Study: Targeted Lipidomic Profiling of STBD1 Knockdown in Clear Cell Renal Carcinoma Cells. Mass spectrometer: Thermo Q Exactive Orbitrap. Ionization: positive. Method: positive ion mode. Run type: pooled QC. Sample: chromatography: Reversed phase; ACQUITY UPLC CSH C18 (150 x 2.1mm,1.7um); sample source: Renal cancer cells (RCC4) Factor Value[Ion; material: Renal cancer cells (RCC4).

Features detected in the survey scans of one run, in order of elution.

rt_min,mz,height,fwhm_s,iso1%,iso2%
11.29,848.618,7.4e4,6,43,-
11.31,828.589,2.9e5,8,48,-
11.31,731.715,1.9e5,7,55,-
11.31,850.571,1.5e5,8,66,-
11.31,649.539,1.3e5,7,-,-
11.31,712.610,1.0e5,10,38,-
11.31,713.704,6.4e4,15,68,-
11.31,250.178,3.9e4,24,-,-
11.34,691.528,5.2e5,7,48,-
11.34,686.573,1.7e5,7,44,-
11.34,899.740,1.7e5,8,-,-
11.34,707.499,1.3e5,8,-,-
11.34,838.592,1.2e5,10,48,-
11.34,690.602,1.1e5,7,-,-
11.34,708.513,7.6e4,51,-,-
11.34,822.599,6.6e4,7,-,-
11.34,650.609,5.2e4,7,-,-
11.34,918.559,4.5e4,8,-,-
11.37,701.569,6.4e4,8,-,-
11.37,854.663,4.6e4,11,-,-
11.40,618.580,4.1e5,6,-,-
11.40,796.665,2.7e5,6,-,-
11.40,778.655,1.8e5,10,-,-
11.40,833.667,1.2e5,13,-,-
11.40,666.640,1.0e5,5,-,-
11.42,850.670,5.6e5,18,59,-
11.42,1156.770,2.4e5,6,62,-
11.42,1134.789,2.0e5,8,80,-
11.42,726.540,1.4e5,11,-,-
11.45,704.559,6.3e5,9,39,-
11.45,792.633,3.3e5,6,-,-
11.45,824.656,3.3e5,8,41,-
11.45,864.607,2.4e5,10,36,-
11.45,611.562,2.3e5,6,-,-
11.45,636.640,2.3e5,8,-,-
11.45,681.687,7.7e4,19,-,-
11.45,252.203,7.3e4,11,-,-
11.45,932.596,4.8e4,11,-,-
11.47,760.148,7.0e5,6,-,-
11.47,630.619,4.6e5,8,60,-
11.47,743.197,3.5e5,6,-,-
11.47,772.236,3.2e5,6,74,-
11.47,503.107,3.1e5,6,45,-
11.47,744.198,2.9e5,6,59,-
11.47,281.051,2.7e5,6,-,-
11.47,757.223,2.6e5,8,-,-
11.47,429.089,1.9e5,6,-,-
11.47,799.248,1.8e5,8,66,72
11.47,832.497,1.4e5,9,-,-
11.47,812.594,1.4e5,11,-,-
11.47,798.597,1.3e5,8,72,-
11.47,801.687,1.3e5,11,65,-
11.47,919.698,1.3e5,12,-,-
11.47,755.255,1.3e5,6,-,-
11.47,355.070,1.2e5,6,-,-
11.47,918.695,1.2e5,14,-,-
11.47,751.562,1.2e5,21,-,-
11.47,709.515,9.4e4,11,-,-
11.47,688.586,9.3e4,11,-,-
11.47,756.239,8.7e4,6,-,-
11.47,810.681,8.4e4,14,-,-
11.47,424.363,8.3e4,30,-,-
11.47,392.291,8.2e4,14,-,-
11.47,663.676,8.1e4,27,-,-
11.47,725.164,7.6e4,6,-,-
11.47,516.332,7.4e4,17,-,-
11.47,235.206,7.2e4,41,-,-
11.47,483.409,6.5e4,25,-,-
11.50,954.725,5.5e5,6,65,-
11.50,1010.690,3.5e5,6,-,-
11.50,693.541,2.7e5,8,-,-
11.50,648.629,2.5e5,6,52,-
11.50,832.664,2.2e5,13,-,-
11.50,694.544,2.1e5,8,-,-
11.50,822.635,1.4e5,24,76,-
11.50,369.351,1.3e5,11,-,-
11.50,916.679,1.1e5,9,-,-
11.50,831.695,9.2e4,11,-,-
11.50,452.395,8.7e4,121,-,-
11.50,223.169,7.4e4,83,-,-
11.50,682.691,6.2e4,8,-,-
11.50,283.175,6.0e4,78,-,-
11.52,774.540,5.6e5,13,53,-
11.52,808.621,3.8e5,9,69,-
11.52,589.556,1.9e5,11,-,-
11.52,842.527,1.9e5,11,54,-
11.52,480.309,1.6e5,9,-,-
11.52,462.297,1.1e5,6,-,-
11.52,830.603,9.8e4,14,-,-
11.52,1460.140,8.6e4,6,-,-
11.52,910.513,7.4e4,11,-,-
11.55,677.570,3.4e5,9,44,-
11.55,928.709,2.7e5,5,-,-
11.55,604.603,2.0e5,6,-,-
11.55,719.558,1.7e5,6,-,-
11.55,776.772,7.3e4,11,-,-
11.55,575.502,4.8e4,17,-,-
11.55,265.216,3.9e4,50,-,-
11.55,430.408,3.6e4,25,-,-
11.58,551.504,4.9e5,8,40,-
